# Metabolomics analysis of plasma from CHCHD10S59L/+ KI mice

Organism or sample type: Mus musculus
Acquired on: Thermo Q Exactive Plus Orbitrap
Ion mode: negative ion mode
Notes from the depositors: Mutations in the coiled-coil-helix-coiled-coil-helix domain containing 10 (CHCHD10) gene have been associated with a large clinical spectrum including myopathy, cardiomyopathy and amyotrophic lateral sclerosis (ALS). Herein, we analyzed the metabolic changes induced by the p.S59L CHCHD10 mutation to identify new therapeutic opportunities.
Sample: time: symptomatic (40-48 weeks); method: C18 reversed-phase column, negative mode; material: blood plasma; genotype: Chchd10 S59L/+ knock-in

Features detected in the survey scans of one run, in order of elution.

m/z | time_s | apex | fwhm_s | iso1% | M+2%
460.213 | 592 | 4.1e5 | 4 | 22 | -
336.144 | 592 | 2.4e5 | 3 | - | -
177.956 | 592 | 2.4e5 | 36 | - | -
194.045 | 592 | 1.8e5 | 3 | - | -
211.097 | 592 | 8.4e5 | 4 | 12 | -
331.180 | 592 | 2.2e5 | 3 | 17 | 25
333.094 | 592 | 1.6e5 | 4 | - | -
117.918 | 592 | 6.0e5 | 26 | - | -
426.204 | 593 | 8.4e5 | 4 | 26 | -
359.126 | 593 | 4.9e5 | 3 | 19 | -
173.118 | 593 | 6.6e5 | 3 | 8 | -
372.193 | 593 | 2.8e5 | 3 | - | -
253.051 | 594 | 1.1e6 | 3 | 17 | -
253.016 | 594 | 1.9e5 | 5 | - | -
494.304 | 594 | 1.8e5 | 3 | - | -
460.319 | 594 | 2.2e5 | 3 | 25 | -
473.197 | 594 | 3.0e5 | 4 | 29 | -
377.222 | 594 | 2.0e5 | 3 | 32 | 32
319.203 | 594 | 1.9e5 | 3 | - | -
178.050 | 595 | 4.1e5 | 3 | - | -
134.060 | 595 | 4.9e5 | 4 | 12 | -
196.134 | 595 | 2.8e5 | 5 | - | -
186.031 | 595 | 1.9e5 | 6 | - | -
376.100 | 595 | 3.4e5 | 5 | 21 | -
227.129 | 595 | 2.9e5 | 4 | - | -
200.129 | 595 | 1.7e5 | 5 | - | -
118.926 | 595 | 3.4e5 | 3 | - | -
297.135 | 596 | 3.8e5 | 4 | - | -
118.926 | 597 | 3.4e5 | 3 | - | -
399.251 | 597 | 2.6e5 | 4 | 21 | -
296.148 | 597 | 1.9e5 | 4 | - | -
339.229 | 597 | 1.9e5 | 7 | - | -
575.419 | 597 | 1.8e5 | 3 | 32 | -
245.103 | 597 | 4.4e5 | 4 | 16 | -
443.288 | 597 | 2.9e5 | 12 | 32 | -
255.114 | 598 | 3.5e5 | 4 | 21 | -
185.081 | 598 | 1.0e6 | 3 | 10 | -
299.198 | 598 | 6.1e5 | 4 | 19 | -
253.070 | 598 | 4.3e5 | 4 | - | -
257.140 | 598 | 4.2e5 | 6 | - | -
